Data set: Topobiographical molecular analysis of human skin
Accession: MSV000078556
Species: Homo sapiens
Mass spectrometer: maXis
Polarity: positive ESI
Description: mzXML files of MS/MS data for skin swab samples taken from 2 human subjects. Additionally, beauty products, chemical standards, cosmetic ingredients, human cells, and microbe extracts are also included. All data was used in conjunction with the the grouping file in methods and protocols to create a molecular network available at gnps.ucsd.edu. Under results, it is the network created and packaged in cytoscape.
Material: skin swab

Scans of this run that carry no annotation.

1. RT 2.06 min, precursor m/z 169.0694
93.033;4%, 109.029;12%, 110.035;2%, 111.007;9%, 122.062;2%, 125.059;9%, 126.031;9%, 127.042;2%
141.055;100%, 142.056;9%, 151.039;3%, 151.073;2%, 153.089;2%, 154.025;3%

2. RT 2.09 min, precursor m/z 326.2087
97.103;13%, 111.053;13%, 115.094;16%, 123.040;18%, 171.097;25%, 179.029;13%, 212.143;15%, 213.093;14%
251.094;28%, 280.164;100%, 281.171;62%, 282.183;23%, 285.283;14%, 286.279;15%

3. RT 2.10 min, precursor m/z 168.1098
112.042;8%, 117.091;19%, 118.093;7%, 123.048;7%, 127.074;5%, 131.106;22%, 132.113;6%, 133.061;9%
139.077;7%, 141.056;8%, 147.032;7%, 148.073;6%, 149.118;100%, 150.121;25%

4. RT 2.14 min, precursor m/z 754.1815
110.071;57%, 285.118;67%, 417.683;76%, 508.252;59%, 553.277;52%, 563.252;52%, 566.223;60%, 570.257;62%
629.095;89%, 629.526;49%, 677.263;100%, 678.283;67%, 688.818;51%, 698.134;51%

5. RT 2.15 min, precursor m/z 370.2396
110.071;100%, 112.084;31%, 120.078;32%, 123.044;31%, 137.056;42%, 169.061;30%, 171.099;49%, 173.135;30%
241.136;35%, 295.154;33%, 299.099;33%, 324.192;35%, 349.858;33%, 352.970;36%

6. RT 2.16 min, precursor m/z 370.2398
93.048;71%, 105.072;71%, 110.072;100%, 141.111;68%, 171.101;68%, 185.083;68%, 200.069;71%, 202.057;66%
223.095;92%, 224.105;66%, 243.141;68%, 302.170;66%, 324.191;82%, 360.167;74%

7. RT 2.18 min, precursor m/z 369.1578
115.062;49%, 145.054;55%, 163.077;67%, 171.096;74%, 198.080;57%, 207.054;51%, 209.078;78%, 221.011;51%
223.090;73%, 236.001;53%, 238.058;51%, 301.114;49%, 333.159;53%, 367.139;100%

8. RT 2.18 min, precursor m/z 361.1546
105.034;13%, 140.048;9%, 163.074;76%, 164.079;12%, 181.050;100%, 183.112;10%, 185.079;11%, 199.059;11%
201.124;22%, 208.097;26%, 229.117;10%, 232.080;9%, 325.094;11%, 343.104;21%

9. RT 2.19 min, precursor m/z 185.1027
110.036;7%, 111.046;5%, 123.082;6%, 125.059;40%, 139.039;12%, 141.089;6%, 141.953;6%, 153.054;100%
154.062;61%, 155.071;9%, 165.090;5%, 165.125;5%, 170.059;6%, 183.100;5%

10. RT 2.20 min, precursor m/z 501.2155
109.061;46%, 110.069;68%, 137.056;58%, 153.056;42%, 185.078;63%, 186.092;46%, 192.068;41%, 195.075;41%
208.116;44%, 229.115;41%, 283.152;100%, 345.202;41%, 489.694;42%, 498.654;44%

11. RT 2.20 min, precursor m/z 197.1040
91.056;3%, 108.020;10%, 123.081;3%, 125.059;10%, 137.058;4%, 143.033;3%, 149.059;3%, 151.039;100%
151.075;7%, 152.044;4%, 179.070;30%, 180.074;11%, 181.080;3%, 195.101;2%

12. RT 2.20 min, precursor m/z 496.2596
107.052;8%, 125.058;17%, 127.038;13%, 132.958;7%, 139.039;9%, 153.053;18%, 163.060;9%, 178.067;9%
185.081;100%, 217.109;7%, 251.121;15%, 283.152;11%, 317.133;9%, 347.132;9%

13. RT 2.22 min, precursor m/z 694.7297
177.085;93%, 187.111;91%, 323.144;67%, 324.199;80%, 400.101;72%, 454.241;65%, 461.901;65%, 530.466;63%
573.776;87%, 577.162;72%, 661.300;67%, 663.342;65%, 664.331;100%, 688.819;98%

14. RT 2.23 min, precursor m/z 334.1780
105.034;8%, 118.065;10%, 122.036;8%, 137.059;51%, 146.059;17%, 149.059;27%, 159.092;9%, 167.070;79%
168.073;13%, 188.071;100%, 189.074;18%, 205.097;52%, 271.102;9%, 317.114;13%

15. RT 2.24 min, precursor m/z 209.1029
107.048;34%, 109.101;32%, 133.025;34%, 139.037;36%, 147.113;30%, 162.096;30%, 166.057;32%, 171.079;37%
171.099;41%, 177.021;30%, 191.070;33%, 193.097;33%, 193.141;41%, 194.055;100%

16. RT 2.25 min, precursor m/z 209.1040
105.032;47%, 108.021;30%, 133.025;44%, 135.043;36%, 149.060;53%, 149.093;49%, 162.108;31%, 163.043;43%
165.125;43%, 166.061;66%, 178.061;82%, 179.069;46%, 181.087;49%, 194.057;100%

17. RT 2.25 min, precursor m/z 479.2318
182.058;33%, 185.080;79%, 194.057;38%, 197.080;42%, 209.081;100%, 210.084;16%, 227.091;93%, 251.091;27%
263.092;17%, 281.103;84%, 282.105;21%, 299.111;23%, 311.112;26%, 317.121;17%

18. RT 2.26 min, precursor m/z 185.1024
95.013;10%, 105.072;6%, 110.037;8%, 111.043;6%, 123.081;11%, 125.060;18%, 139.041;9%, 151.076;13%
153.055;100%, 154.061;43%, 155.066;8%, 169.047;8%, 169.087;15%, 170.055;10%

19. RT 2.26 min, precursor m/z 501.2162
125.059;16%, 153.052;23%, 182.996;21%, 185.080;40%, 223.025;13%, 241.032;13%, 241.139;10%, 243.110;14%
287.356;11%, 334.092;10%, 366.671;11%, 424.664;10%, 498.145;100%, 499.158;16%

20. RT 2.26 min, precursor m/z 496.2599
125.058;18%, 133.049;10%, 153.054;17%, 154.061;9%, 170.059;9%, 185.080;100%, 186.083;10%, 197.080;8%
209.081;11%, 227.091;22%, 281.101;15%, 311.112;9%, 317.121;11%, 347.135;12%

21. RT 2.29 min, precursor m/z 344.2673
105.033;38%, 106.039;7%, 107.049;6%, 133.086;44%, 135.090;6%, 163.075;35%, 164.079;9%, 177.112;26%
185.080;6%, 221.135;12%, 239.151;11%, 283.176;17%, 327.200;100%, 328.200;17%

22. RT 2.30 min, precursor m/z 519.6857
129.101;73%, 162.098;43%, 245.076;48%, 251.124;100%, 257.162;49%, 284.160;43%, 311.133;45%, 327.197;44%
402.228;57%, 412.272;45%, 424.148;40%, 438.254;47%, 464.533;41%, 498.493;61%

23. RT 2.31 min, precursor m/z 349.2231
91.054;70%, 115.087;60%, 121.063;62%, 140.062;70%, 146.058;95%, 154.163;65%, 185.081;100%, 187.148;62%
247.063;67%, 251.108;100%, 288.010;72%, 299.154;62%, 320.120;95%, 333.300;67%

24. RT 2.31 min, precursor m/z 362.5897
105.033;55%, 129.100;25%, 143.115;26%, 143.140;12%, 163.075;100%, 164.079;45%, 171.110;28%, 179.042;11%
213.157;11%, 221.114;11%, 303.090;16%, 305.161;12%, 343.171;12%, 344.173;13%

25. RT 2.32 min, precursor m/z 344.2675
105.034;62%, 121.028;9%, 139.056;9%, 153.025;10%, 163.077;100%, 164.079;18%, 189.068;9%, 191.064;8%
195.100;8%, 231.145;8%, 268.087;10%, 297.080;12%, 324.061;9%, 327.199;21%

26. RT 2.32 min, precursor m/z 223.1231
91.056;70%, 103.055;70%, 105.036;79%, 107.052;70%, 109.103;70%, 115.053;79%, 131.048;100%, 133.064;73%
147.048;73%, 148.133;94%, 149.093;73%, 181.080;94%, 183.106;79%, 207.050;73%

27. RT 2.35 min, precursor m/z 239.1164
93.077;62%, 105.035;84%, 109.063;64%, 111.083;62%, 113.099;62%, 119.084;58%, 120.082;58%, 124.045;60%
149.061;62%, 163.083;64%, 165.087;100%, 179.105;71%, 223.113;98%, 223.135;100%

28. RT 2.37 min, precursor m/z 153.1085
93.032;12%, 96.936;6%, 96.964;7%, 97.043;6%, 109.101;6%, 110.036;8%, 111.047;7%, 125.060;100%
126.063;18%, 135.043;6%, 135.080;8%, 136.023;7%, 137.059;10%, 139.039;6%

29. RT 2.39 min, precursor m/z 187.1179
95.085;17%, 96.087;7%, 105.069;18%, 109.066;6%, 112.143;6%, 123.081;100%, 124.084;15%, 125.092;9%
135.083;5%, 141.093;18%, 151.075;41%, 167.110;9%, 169.085;43%, 170.089;7%

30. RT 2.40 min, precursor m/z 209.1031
95.087;48%, 105.033;50%, 107.049;32%, 119.088;31%, 123.080;96%, 149.058;67%, 149.095;59%, 151.077;32%
153.056;38%, 154.058;31%, 167.108;32%, 189.125;38%, 207.099;82%, 207.138;100%

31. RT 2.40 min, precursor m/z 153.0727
93.035;15%, 94.040;7%, 95.049;7%, 107.087;6%, 109.065;6%, 111.043;7%, 117.041;7%, 123.020;8%
125.060;100%, 126.044;6%, 126.064;6%, 131.033;8%, 141.044;7%, 151.073;6%

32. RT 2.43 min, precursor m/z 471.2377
155.068;55%, 191.070;48%, 209.080;57%, 210.078;45%, 225.088;38%, 243.092;100%, 249.170;42%, 253.084;38%
283.125;55%, 283.152;59%, 290.123;39%, 299.085;38%, 448.518;42%, 469.159;68%

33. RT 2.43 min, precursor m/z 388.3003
133.086;34%, 134.089;8%, 151.039;6%, 177.111;45%, 209.158;7%, 215.144;6%, 221.137;8%, 227.163;6%
283.178;14%, 327.202;9%, 328.201;5%, 371.228;100%, 372.233;22%, 373.232;6%

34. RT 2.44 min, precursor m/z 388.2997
133.085;28%, 149.094;12%, 177.112;10%, 196.132;7%, 207.140;10%, 215.139;7%, 221.136;11%, 239.145;9%
243.134;7%, 260.108;9%, 283.177;12%, 327.198;16%, 371.227;100%, 372.234;20%

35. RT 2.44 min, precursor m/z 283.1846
121.030;20%, 125.097;14%, 128.063;18%, 166.082;19%, 173.091;12%, 209.084;12%, 211.098;19%, 220.066;14%
223.115;14%, 229.889;13%, 265.142;60%, 267.147;17%, 281.100;46%, 281.136;100%

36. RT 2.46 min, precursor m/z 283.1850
95.047;35%, 120.995;23%, 141.087;22%, 144.071;24%, 144.100;26%, 182.064;23%, 195.036;25%, 214.023;24%
216.026;22%, 247.122;26%, 251.085;26%, 265.138;95%, 266.144;37%, 281.132;100%

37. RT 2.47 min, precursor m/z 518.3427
111.093;67%, 115.076;67%, 129.104;88%, 144.065;67%, 163.072;100%, 166.063;86%, 210.088;74%, 283.148;79%
289.690;67%, 309.120;91%, 337.108;91%, 356.182;74%, 438.148;67%, 515.325;72%

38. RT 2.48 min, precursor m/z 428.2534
111.043;13%, 125.001;19%, 131.087;11%, 143.082;11%, 147.078;15%, 184.073;81%, 247.131;13%, 265.143;100%
266.142;15%, 281.098;10%, 342.139;10%, 394.920;11%, 399.692;12%, 408.139;11%

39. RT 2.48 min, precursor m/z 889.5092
111.042;5%, 129.104;5%, 193.086;12%, 199.113;6%, 201.126;6%, 217.123;9%, 247.131;16%, 265.143;100%
266.146;22%, 283.155;21%, 427.193;5%, 445.205;25%, 446.213;16%, 467.196;5%

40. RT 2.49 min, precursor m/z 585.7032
106.048;33%, 110.071;37%, 129.103;100%, 186.122;76%, 189.086;44%, 199.068;35%, 201.119;32%, 217.079;36%
254.098;56%, 337.105;44%, 352.163;35%, 439.468;38%, 458.222;61%, 553.798;45%

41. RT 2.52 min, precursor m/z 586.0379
129.103;55%, 137.061;40%, 187.107;46%, 189.089;56%, 255.132;45%, 269.136;42%, 323.143;100%, 325.163;38%
334.153;40%, 343.196;53%, 354.188;38%, 365.131;44%, 480.213;40%, 481.742;46%

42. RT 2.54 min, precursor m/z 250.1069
98.975;100%, 107.051;93%, 133.103;61%, 149.093;63%, 150.090;73%, 158.998;63%, 169.083;63%, 173.130;66%
176.033;61%, 200.832;71%, 205.072;63%, 206.053;66%, 221.055;93%, 228.129;63%

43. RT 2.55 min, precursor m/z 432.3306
133.087;40%, 177.113;20%, 178.116;5%, 201.015;5%, 221.138;20%, 225.109;6%, 233.077;5%, 283.172;5%
327.203;10%, 371.230;7%, 372.237;6%, 415.253;100%, 416.258;34%, 430.209;7%

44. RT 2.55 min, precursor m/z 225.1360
90.967;57%, 102.049;57%, 111.080;60%, 127.118;57%, 133.103;57%, 163.069;69%, 167.106;93%, 171.124;60%
183.104;57%, 185.054;71%, 190.094;60%, 209.078;60%, 223.097;100%, 223.133;74%

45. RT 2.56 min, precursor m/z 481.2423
122.035;15%, 123.042;15%, 137.059;100%, 158.116;17%, 204.123;17%, 270.109;11%, 277.123;12%, 281.137;16%
283.141;14%, 297.112;21%, 315.122;55%, 316.126;14%, 337.102;20%, 433.157;11%

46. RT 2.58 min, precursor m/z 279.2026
103.055;14%, 107.046;13%, 120.081;100%, 120.102;11%, 161.128;14%, 166.087;22%, 211.076;14%, 220.940;10%
222.150;10%, 237.087;10%, 242.143;11%, 245.182;10%, 267.052;14%, 277.164;10%

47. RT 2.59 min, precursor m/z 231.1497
97.068;11%, 107.082;11%, 111.082;23%, 139.074;13%, 143.090;13%, 146.054;11%, 157.085;100%, 175.095;63%
175.116;11%, 188.063;12%, 202.055;20%, 205.986;13%, 213.040;17%, 213.112;68%

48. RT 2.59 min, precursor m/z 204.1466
95.051;13%, 102.055;6%, 123.046;7%, 132.101;28%, 143.106;69%, 144.111;9%, 158.118;100%, 159.119;21%
167.105;9%, 169.075;7%, 186.111;7%, 189.092;7%, 192.065;7%, 202.180;32%

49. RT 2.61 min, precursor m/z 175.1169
104.011;7%, 111.081;47%, 112.081;14%, 113.057;8%, 121.060;8%, 127.111;7%, 129.093;10%, 132.022;8%
139.075;35%, 143.025;9%, 152.040;9%, 157.086;100%, 158.090;18%, 173.085;9%

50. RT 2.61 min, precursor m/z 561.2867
97.031;6%, 176.070;5%, 181.049;7%, 195.033;27%, 213.043;26%, 231.054;39%, 260.100;5%, 283.144;6%
337.103;6%, 385.164;10%, 387.131;100%, 388.136;16%, 389.131;6%, 405.142;12%

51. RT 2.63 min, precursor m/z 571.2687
109.028;12%, 140.047;19%, 181.049;100%, 199.061;13%, 229.119;11%, 257.135;12%, 319.112;20%, 325.156;13%
337.102;59%, 338.116;15%, 343.104;17%, 344.112;13%, 553.191;14%, 569.204;16%

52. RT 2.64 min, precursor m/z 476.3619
133.086;18%, 177.112;22%, 211.074;5%, 221.138;14%, 265.146;4%, 265.166;6%, 279.138;9%, 297.148;9%
327.197;5%, 397.249;4%, 415.256;7%, 459.279;100%, 460.282;29%, 461.281;12%

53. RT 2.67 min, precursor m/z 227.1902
99.044;18%, 107.088;17%, 119.084;15%, 122.106;17%, 123.082;16%, 133.103;20%, 149.095;21%, 151.111;26%
174.139;16%, 191.144;21%, 207.139;24%, 208.140;15%, 209.152;100%, 225.088;26%

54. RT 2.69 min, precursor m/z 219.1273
115.053;29%, 128.063;46%, 129.068;30%, 131.047;36%, 131.083;24%, 141.068;23%, 158.069;30%, 159.079;31%
169.065;22%, 170.075;23%, 174.067;42%, 189.091;100%, 191.107;31%, 201.090;46%

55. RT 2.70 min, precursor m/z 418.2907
129.103;80%, 132.102;87%, 186.122;58%, 226.119;42%, 227.130;43%, 247.130;100%, 249.113;47%, 371.239;63%
380.952;51%, 385.470;52%, 402.240;56%, 406.983;54%, 413.255;57%, 413.989;54%

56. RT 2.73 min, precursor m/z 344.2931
105.034;50%, 132.054;9%, 153.012;7%, 163.075;100%, 164.080;18%, 181.050;33%, 182.054;13%, 183.107;10%
185.167;14%, 193.083;12%, 213.161;12%, 246.189;15%, 255.134;8%, 278.092;8%

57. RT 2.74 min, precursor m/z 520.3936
133.086;23%, 175.094;4%, 177.113;17%, 181.052;6%, 219.100;14%, 221.138;14%, 265.168;7%, 279.115;4%
309.189;7%, 337.104;6%, 415.257;5%, 460.294;4%, 503.306;100%, 504.308;24%

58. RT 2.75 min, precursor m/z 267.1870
109.101;18%, 115.053;18%, 151.078;17%, 173.101;17%, 177.095;17%, 179.077;24%, 181.158;16%, 215.104;19%
230.945;18%, 234.233;17%, 249.151;21%, 261.095;16%, 265.102;100%, 265.138;96%

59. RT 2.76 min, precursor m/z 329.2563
104.066;19%, 105.032;57%, 116.072;22%, 149.059;100%, 155.107;18%, 175.113;28%, 275.150;23%, 275.196;31%
294.172;30%, 304.112;21%, 311.124;21%, 312.188;24%, 313.196;19%, 327.215;19%

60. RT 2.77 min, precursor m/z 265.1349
111.045;50%, 120.089;46%, 125.057;46%, 141.088;50%, 189.089;50%, 189.131;67%, 192.140;46%, 199.976;56%
201.004;48%, 219.008;73%, 219.164;52%, 221.117;58%, 247.141;58%, 263.132;100%
